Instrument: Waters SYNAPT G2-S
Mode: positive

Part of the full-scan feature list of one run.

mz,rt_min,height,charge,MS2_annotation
285.0977,2.50,1.5e4,1,
784.4878,2.50,1.4e4,1,
828.5155,2.50,1.3e4,-,
592.2081,2.56,1.0e5,1,
576.2340,2.56,6.7e4,1,
167.0917,2.56,3.0e4,-,
538.2427,2.56,1.9e4,-,
539.2818,2.71,5.9e4,1,
830.5661,2.71,3.5e4,-,
536.2429,2.77,1.1e5,1,
832.5814,2.77,5.1e4,-,
614.3437,2.92,1.3e4,-,
463.2109,3.01,2.7e4,1,
462.2663,3.07,8.0e6,1,
337.2521,3.07,1.4e6,1,
319.2415,3.07,4.6e5,-,
209.1324,3.07,2.3e5,1,
574.3497,3.07,2.2e5,1,
227.1428,3.07,9.7e4,-,
179.0852,3.07,5.5e4,-,
165.0699,3.07,5.0e4,-,
462.5659,3.07,4.9e4,1,
183.1166,3.07,4.7e4,1,
141.0699,3.07,4.6e4,-,
211.1477,3.07,3.8e4,1,
128.0621,3.07,3.8e4,-,
199.1480,3.07,3.7e4,1,
293.2257,3.07,3.3e4,1,
178.0775,3.07,3.2e4,-,
152.0619,3.07,3.2e4,-,
420.2189,3.07,3.2e4,1,
155.0854,3.07,3.2e4,-,
352.1567,3.07,3.1e4,1,
208.0636,3.07,3.1e4,1,
295.2051,3.07,2.9e4,-,
169.1010,3.07,2.9e4,-,
225.1635,3.07,2.9e4,1,
354.1722,3.07,2.9e4,-,
153.0693,3.07,2.9e4,-,
463.3041,3.07,2.6e4,-,
157.1011,3.07,2.5e4,1,
194.1083,3.07,2.3e4,-,
142.0770,3.07,2.3e4,-,
368.1877,3.07,2.2e4,1,
197.1321,3.07,2.2e4,-,
171.1167,3.07,2.1e4,1,
229.1582,3.07,2.0e4,1,
181.1010,3.07,2.0e4,-,
463.1275,3.07,2.0e4,-,
167.0855,3.07,2.0e4,-,
193.1010,3.07,1.9e4,-,
195.1159,3.07,1.8e4,-,
168.0811,3.07,1.7e4,1,
277.1944,3.07,1.6e4,-,
143.0852,3.07,1.6e4,-,
295.2412,3.07,1.5e4,-,
444.2551,3.07,1.4e4,1,
253.1946,3.07,1.3e4,-,
156.0921,3.07,1.3e4,-,
115.0543,3.07,1.3e4,-,
129.0688,3.07,1.3e4,-,
321.2493,3.07,1.3e4,-,
537.2969,3.22,4.1e4,-,
568.3374,3.36,3.7e5,1,LPC 22:6; C30H50NO7P [M+H]+
544.3376,3.36,3.6e5,1,LPC 20:4; C28H50NO7P [M+H]+
184.0732,3.36,7.8e4,-,
550.3269,3.36,1.4e4,1,
526.3269,3.36,1.4e4,1,
524.3688,3.42,7.1e5,1,LPC 18:0; C26H54NO7P [M+H]+
522.3527,3.42,4.7e5,1,
542.3215,3.42,3.3e4,1,
506.3579,3.42,2.9e4,1,
241.1584,3.42,2.9e4,1,
366.1721,3.42,2.6e4,1,
504.3420,3.42,2.0e4,1,
498.2860,3.51,5.4e5,1,
480.3679,3.51,9.9e4,1,
497.3032,3.51,3.7e4,-,
515.3110,3.51,2.3e4,1,
510.3532,3.51,2.2e4,1,
452.2788,3.51,2.0e4,1,
520.3377,3.57,8.1e5,1,LPC 18:2; C26H50NO7P [M+H]+
450.2657,3.57,9.1e4,1,C25H40NO4S+
502.3271,3.57,3.4e4,1,
104.1070,3.57,3.4e4,-,
136.0617,3.57,2.5e4,-,
161.1324,3.57,1.4e4,-,
496.3377,3.63,2.6e6,1,LPC 16:0; C24H50NO7P [M+H]+
496.2708,3.63,7.8e5,1,
478.2604,3.63,4.2e5,1,
460.2499,3.63,2.5e5,1,
552.2368,3.63,2.2e5,1,
478.3269,3.63,1.3e5,1,
335.2361,3.63,8.9e4,1,
536.2645,3.63,4.1e4,1,
514.2824,3.63,2.8e4,1,
317.2257,3.63,2.6e4,1,
518.3212,3.63,1.9e4,1,
572.3342,3.63,1.7e4,1,
590.1925,3.63,1.5e4,1,
574.2184,3.63,1.2e4,-,
494.3221,3.72,7.1e4,1,
476.2446,3.72,1.4e4,-,
513.2970,3.78,4.7e4,1,
482.3583,3.78,1.8e4,1,
502.2909,3.86,3.1e4,1,
526.2904,3.86,2.6e4,1,
494.2550,3.86,2.0e4,-,
482.3219,3.86,2.0e4,1,
448.2499,3.86,1.3e4,1,
410.1798,3.92,1.5e4,1,
484.2787,3.92,1.4e4,1,
480.3112,4.01,1.4e4,1,
630.3696,4.07,4.7e4,-,
268.1036,4.07,1.6e4,-,
629.3552,4.13,6.0e4,-,
454.2909,4.13,1.4e4,-,
648.3854,4.22,2.5e4,1,
554.2528,4.28,1.5e6,1,
574.3498,4.28,2.3e5,1,
538.2785,4.28,2.3e5,-,
520.2680,4.28,5.3e4,1,
429.2387,4.28,3.8e4,1,
518.2320,4.28,2.9e4,1,
463.1233,4.28,2.0e4,-,
484.2475,4.28,1.5e4,1,
463.2314,4.28,1.4e4,-,
413.2648,4.36,2.1e4,1,
502.2576,4.36,1.9e4,1,
320.2448,4.43,1.0e5,-,
462.4124,4.43,8.6e4,1,
463.3591,4.43,6.0e4,1,
462.5657,4.43,4.2e4,-,
463.2168,4.43,3.5e4,-,
185.1324,4.43,2.2e4,-,
227.1792,4.43,2.1e4,-,
237.1633,4.43,2.0e4,-,
462.3194,4.43,1.8e4,-,
228.1461,4.43,1.5e4,-,
166.0751,4.43,1.5e4,-,
263.1790,4.43,1.4e4,-,
180.0903,4.43,1.3e4,-,
243.1740,4.43,1.3e4,1,
337.3283,4.43,1.3e4,-,
462.7694,4.43,1.2e4,-,
516.2977,4.51,2.0e4,1,
652.3347,4.57,1.2e5,1,
537.2970,4.57,2.6e4,-,
137.0459,4.63,7.3e5,1,
119.0354,4.63,2.2e4,-,
110.0349,4.63,1.7e4,-,
480.3679,4.72,6.3e4,-,
497.3022,4.72,2.2e4,-,
240.1017,5.07,1.0e5,1,
353.2467,5.22,3.4e5,1,C24H33O2+
335.2362,5.22,1.3e5,1,
371.2570,5.22,1.2e5,1,C24H35O3+
317.2255,5.22,4.1e4,1,
389.2672,5.22,3.7e4,1,
271.1686,5.22,2.9e4,-,
166.0728,5.22,2.9e4,-,
235.1479,5.22,2.4e4,-,
253.1584,5.22,1.9e4,-,
225.1237,5.22,1.3e4,-,
429.2981,5.22,1.2e4,-,
377.1444,5.28,2.8e5,1,C17H21N4O6+
414.3011,5.28,3.5e4,-,
411.2876,5.28,1.4e4,-,
632.4023,5.36,5.3e4,1,
666.3821,5.36,5.1e4,1,
631.3448,5.36,4.5e4,1,
413.3030,5.36,2.7e4,-,
613.3339,5.36,1.8e4,1,
405.2625,5.36,1.5e4,-,
444.3100,5.36,1.5e4,-,
570.2803,5.42,4.0e4,1,
687.3129,5.42,1.7e4,1,
612.3053,5.42,1.3e4,-,
387.2517,5.57,4.6e4,1,
316.2110,5.57,2.0e4,-,
369.2412,5.57,1.7e4,-,
492.2761,5.57,1.6e4,1,
546.2807,5.57,1.6e4,1,
534.2928,5.71,1.5e4,-,
457.0880,5.71,1.2e4,-,
603.2905,5.78,1.1e5,1,
341.3042,5.78,7.5e4,1,
583.3217,5.78,5.1e4,1,
565.3111,5.78,5.1e4,1,
659.2565,5.78,3.2e4,1,
639.2875,5.78,2.5e4,1,
361.2727,5.78,2.4e4,1,
621.3006,5.78,2.0e4,1,
643.2830,5.78,1.6e4,-,
505.2896,5.78,1.5e4,1,
585.2789,5.78,1.4e4,-,
623.3141,5.78,1.4e4,-,
207.1130,5.86,2.5e4,1,
339.2888,5.86,1.4e4,-,
355.2626,5.92,4.8e6,1,
373.2729,5.92,7.7e5,1,
447.2494,5.92,4.8e5,1,
431.2756,5.92,1.2e5,1,
213.1637,5.92,4.9e4,1,
839.5614,5.92,4.3e4,1,C48H80NaO10+
159.1168,5.92,3.8e4,1,
245.1533,5.92,3.6e4,-,
247.1701,5.92,3.1e4,1,
426.3193,5.92,2.9e4,1,
241.1949,5.92,2.8e4,1,
145.1011,5.92,2.5e4,1,
817.5801,5.92,2.5e4,-,
259.1688,5.92,2.1e4,1,
261.1845,5.92,2.0e4,1,
239.1792,5.92,2.0e4,1,
255.2103,5.92,1.9e4,1,
273.1843,5.92,1.9e4,1,
313.2156,5.92,1.6e4,1,
505.2067,5.92,1.5e4,-,
271.0596,6.01,2.1e4,1,
447.0903,6.01,1.9e4,1,
446.2876,6.01,1.9e4,1,
537.2798,6.01,1.7e4,-,
518.2858,6.01,1.7e4,1,
555.2892,6.01,1.5e4,-,
246.1697,6.07,6.8e4,-,
313.2732,6.07,2.6e4,1,
682.3768,6.07,1.4e4,1,
570.2471,6.13,2.8e4,1,
445.2336,6.13,2.2e4,1,
608.2035,6.13,1.4e4,1,
332.3304,6.21,4.0e4,1,
371.2572,6.21,3.6e4,1,
173.1294,6.21,3.1e4,1,
476.2447,6.21,1.9e4,1,
341.2468,6.21,1.8e4,1,
290.1594,6.21,1.6e4,1,
570.2803,6.27,9.3e4,1,
552.2691,6.27,2.0e4,-,
546.2801,6.27,1.7e4,-,
608.2356,6.27,1.7e4,-,
554.3234,6.27,1.4e4,1,
603.2908,6.36,9.3e4,1,
361.2730,6.36,2.3e4,1,
659.2563,6.36,2.3e4,1,
643.2833,6.36,1.6e4,-,
137.0461,6.42,2.2e6,1,
307.0437,6.42,1.3e6,1,
291.0697,6.42,3.0e5,1,
559.1487,6.42,1.3e5,1,C20H24N8NaO10+
159.0279,6.42,1.1e5,1,
175.0017,6.42,7.2e4,1,
119.0355,6.42,5.7e4,1,
341.3043,6.42,5.4e4,1,
110.0350,6.42,4.8e4,-,
565.3112,6.42,3.6e4,1,
583.3218,6.42,3.6e4,-,
339.2889,6.42,1.9e4,1,
633.3553,6.42,1.8e4,1,
621.3007,6.42,1.7e4,1,
639.2877,6.42,1.4e4,1,
563.2957,6.42,1.4e4,-,
581.3056,6.42,1.3e4,-,
623.3135,6.42,1.2e4,-,
412.2833,6.50,3.7e5,1,
504.2701,6.50,1.7e5,1,
488.2964,6.50,6.4e4,1,
313.2732,6.50,3.1e4,-,
756.3742,6.50,2.0e4,-,
537.2810,6.50,1.9e4,-,
430.2938,6.56,1.7e5,1,C26H40NO4+
524.3672,6.56,1.8e4,-,
305.1602,6.56,1.7e4,-,
232.1541,6.62,9.2e4,1,
301.1174,6.62,1.4e4,-,
423.1968,6.62,1.3e4,-,
574.1975,6.70,3.9e4,1,
558.2239,6.70,3.7e4,1,
442.2941,6.70,1.6e4,-,
694.1476,6.70,1.3e4,1,
462.2657,6.76,2.6e6,1,
480.2761,6.76,4.5e5,1,
337.2519,6.76,2.7e5,1,
120.0810,6.76,2.6e5,-,
536.2418,6.76,1.4e5,1,
554.2527,6.76,1.4e5,1,
595.3463,6.76,1.2e5,1,
319.2415,6.76,7.8e4,1,
520.2680,6.76,6.3e4,1,
498.2860,6.76,3.3e4,1,
209.1323,6.76,3.2e4,1,
180.1018,6.76,3.1e4,-,
179.0676,6.76,3.0e4,1,
682.3785,6.76,2.8e4,-,
555.3063,6.76,2.4e4,1,
553.2919,6.76,2.0e4,1,
574.3507,6.76,1.9e4,-,
518.2314,6.76,1.7e4,-,
592.2078,6.76,1.7e4,1,
502.2570,6.76,1.6e4,1,
411.2279,6.76,1.4e4,-,
613.2795,6.76,1.3e4,1,
166.0861,6.76,1.2e4,-,
625.3570,6.76,1.2e4,-,
255.0649,6.85,6.0e4,-,
431.0957,6.85,6.0e4,-,
188.0707,6.91,2.3e5,1,
146.0602,6.91,1.6e5,1,
382.1785,6.91,8.9e4,1,
118.0653,6.91,5.7e4,1,
338.1889,6.91,5.4e4,1,
144.0809,6.91,4.7e4,-,
170.0599,6.91,1.9e4,-,
633.2535,6.91,1.4e4,1,
159.0917,6.91,1.2e4,-,
158.1179,6.99,6.4e5,1,
456.3298,6.99,1.4e4,-,
278.1319,7.05,1.2e5,1,
196.0734,7.05,1.0e5,1,
420.1339,7.05,8.3e4,1,
612.3654,7.05,4.4e4,1,
404.1602,7.05,2.3e4,1,
322.1216,7.05,2.1e4,1,
219.0585,7.05,1.3e4,-,
638.1916,7.05,1.3e4,1,
653.3126,7.05,1.2e4,-,
307.0435,7.11,7.7e5,1,
360.0771,7.11,1.3e5,-,
650.3212,7.11,1.1e5,1,
291.0697,7.11,6.6e4,-,
153.0409,7.11,5.6e4,-,
175.0017,7.11,4.6e4,-,
159.0278,7.11,3.7e4,1,
266.1607,7.11,3.0e4,1,
273.0093,7.11,2.2e4,-,
136.0145,7.11,1.9e4,-,
344.1030,7.11,1.9e4,-,
534.2933,7.11,1.6e4,1,
246.1812,7.20,1.4e5,1,
244.0791,7.20,8.9e4,1,
430.3147,7.20,4.6e4,1,
631.2867,7.20,3.8e4,1,
167.0817,7.20,2.5e4,1,
138.0546,7.20,2.2e4,-,
276.1803,7.20,2.1e4,-,
615.3127,7.20,1.6e4,1,
593.3312,7.26,4.1e5,1,
355.2625,7.26,1.9e5,1,
591.3153,7.26,8.8e4,1,
373.2728,7.26,4.0e4,1,
144.1023,7.34,6.8e5,-,
182.0580,7.34,2.1e5,1,
166.0841,7.34,1.0e5,-,
152.0568,7.40,8.6e4,-,C5H6N5O+
135.0303,7.40,1.3e4,-,
118.0864,7.48,7.2e5,1,
156.0423,7.48,2.5e5,-,
140.0684,7.48,2.0e5,1,
257.1470,7.48,1.5e5,-,
218.1386,7.48,4.1e4,-,
112.0525,7.48,2.2e4,-,
158.0403,7.48,1.8e4,-,
204.0438,7.54,1.2e5,-,
101.0170,7.54,3.8e4,-,
357.2776,7.60,6.2e4,1,
593.3061,7.60,3.0e4,1,
577.3322,7.60,1.5e4,1,
167.0485,7.69,1.7e4,-,
104.1072,7.74,1.7e5,1,
144.1020,7.88,1.3e4,-,
304.2994,7.97,2.3e4,-,C21H38N [M]+
229.1549,7.97,1.4e4,1,
137.0713,8.03,5.9e4,-,
634.3133,8.03,4.4e4,-,
246.1812,8.09,1.6e5,1,
444.1617,8.09,1.5e4,1,
157.0975,8.09,1.3e4,-,
163.9693,8.17,1.2e4,-,
262.1649,8.23,1.6e5,1,
138.0553,8.23,1.2e5,1,
120.1021,8.23,3.1e4,-,C5H14NO2+
102.0915,8.23,1.4e4,-,
204.1232,8.31,3.7e5,1,
145.0498,8.31,3.7e4,-,
201.9338,8.31,1.3e4,-,
609.3016,8.37,2.9e5,1,
593.3275,8.37,9.3e4,1,
521.1763,8.37,7.2e4,1,
136.0758,8.37,6.3e4,-,
119.0493,8.37,5.5e4,-,
355.2623,8.37,5.5e4,1,C24H35O2+
123.0443,8.37,3.5e4,-,
147.0443,8.37,3.2e4,-,
165.0548,8.37,2.3e4,-,
500.2473,8.37,2.0e4,1,
373.2728,8.37,1.5e4,1,
401.2500,8.37,1.4e4,-,
307.1898,8.37,1.3e4,-,
322.1869,8.45,1.4e4,-,
126.0221,8.52,3.8e4,-,
